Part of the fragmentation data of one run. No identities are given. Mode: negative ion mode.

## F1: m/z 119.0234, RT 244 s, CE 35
strong (>30%): 59.014

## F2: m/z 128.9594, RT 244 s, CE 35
strong (>30%): 52.951 82.897 94.787 104.958 115.283 115.621 116.682

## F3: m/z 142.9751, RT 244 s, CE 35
strong (>30%): 59.013

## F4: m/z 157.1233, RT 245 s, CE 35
strong (>30%): 59.014

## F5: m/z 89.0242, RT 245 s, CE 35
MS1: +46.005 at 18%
strong (>30%): 58.647 62.263 68.020 89.024

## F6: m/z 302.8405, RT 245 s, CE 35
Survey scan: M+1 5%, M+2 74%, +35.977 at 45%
strong (>30%): 73.029 74.081 108.901 117.019 122.967 154.974 228.908 250.258 266.054 282.951

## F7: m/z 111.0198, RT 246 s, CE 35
strong (>30%): 74.490 74.520 81.243 111.019

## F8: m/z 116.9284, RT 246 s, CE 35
strong (>30%): 73.029
medium (5-30%): 99.008

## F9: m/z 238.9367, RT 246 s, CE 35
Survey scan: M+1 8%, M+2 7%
strong (>30%): 59.013 154.975
medium (5-30%): 61.424 68.676 78.831 80.511 92.706 94.391 97.709 103.113 115.215 205.480

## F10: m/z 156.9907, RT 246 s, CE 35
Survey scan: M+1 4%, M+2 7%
strong (>30%): 59.014

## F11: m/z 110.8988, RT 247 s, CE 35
strong (>30%): 50.187 50.501 52.197 54.688 57.602 63.627 63.673 68.923 89.328 92.712 99.970

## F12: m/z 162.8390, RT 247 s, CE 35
strong (>30%): 61.988 162.838
medium (5-30%): 91.055 106.021 146.178

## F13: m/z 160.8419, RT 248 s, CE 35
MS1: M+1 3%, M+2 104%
strong (>30%): 59.013 160.841
medium (5-30%): 78.915 89.019 116.928

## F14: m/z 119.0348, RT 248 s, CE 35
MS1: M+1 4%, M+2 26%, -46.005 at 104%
strong (>30%): 59.014

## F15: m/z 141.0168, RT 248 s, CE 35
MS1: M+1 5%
strong (>30%): 59.013

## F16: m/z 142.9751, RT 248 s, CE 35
strong (>30%): 59.014

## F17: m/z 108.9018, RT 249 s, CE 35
strong (>30%): 59.606 62.817 64.910 67.574 89.189

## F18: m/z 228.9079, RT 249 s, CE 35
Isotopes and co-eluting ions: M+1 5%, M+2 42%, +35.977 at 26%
strong (>30%): 129.970 152.018 154.974

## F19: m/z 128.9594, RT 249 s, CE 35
strong (>30%): 67.928 74.029 78.900 121.060

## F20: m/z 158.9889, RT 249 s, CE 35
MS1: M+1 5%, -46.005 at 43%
strong (>30%): 59.013
medium (5-30%): 61.018
weak (<5%): 60.017 75.913 88.908

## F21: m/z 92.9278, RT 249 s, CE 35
strong (>30%): 54.585 59.013 60.682 65.014 72.916 79.730 86.534

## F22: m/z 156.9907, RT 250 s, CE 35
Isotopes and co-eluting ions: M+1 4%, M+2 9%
strong (>30%): 59.014

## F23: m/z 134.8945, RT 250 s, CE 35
strong (>30%): 99.925 134.894
medium (5-30%): 57.931 59.013 75.008 89.891 92.025 96.062 107.036 107.050

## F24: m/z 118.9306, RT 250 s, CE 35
strong (>30%): 59.014

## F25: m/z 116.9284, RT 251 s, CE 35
strong (>30%): 73.029
medium (5-30%): 99.008

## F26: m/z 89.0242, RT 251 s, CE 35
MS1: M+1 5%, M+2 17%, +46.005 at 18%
strong (>30%): 50.082 51.197 51.586 66.148 89.024

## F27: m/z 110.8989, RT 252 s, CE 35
strong (>30%): 58.036 69.983 80.006 85.004

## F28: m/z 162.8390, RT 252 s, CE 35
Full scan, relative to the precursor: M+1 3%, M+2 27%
strong (>30%): 61.988 162.838
medium (5-30%): 77.890 91.055 106.925

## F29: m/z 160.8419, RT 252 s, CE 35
strong (>30%): 59.013 160.842
medium (5-30%): 59.997 66.990 93.964 115.987 139.930

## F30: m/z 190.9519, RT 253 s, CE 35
strong (>30%): 73.029 117.019
medium (5-30%): 59.013 163.113

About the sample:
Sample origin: Vibrio cholerae
Instrument: Thermo Fusion Orbitrap
Strain: N16961 background
Material: bacterial cells
Method: hilic neg
Sample: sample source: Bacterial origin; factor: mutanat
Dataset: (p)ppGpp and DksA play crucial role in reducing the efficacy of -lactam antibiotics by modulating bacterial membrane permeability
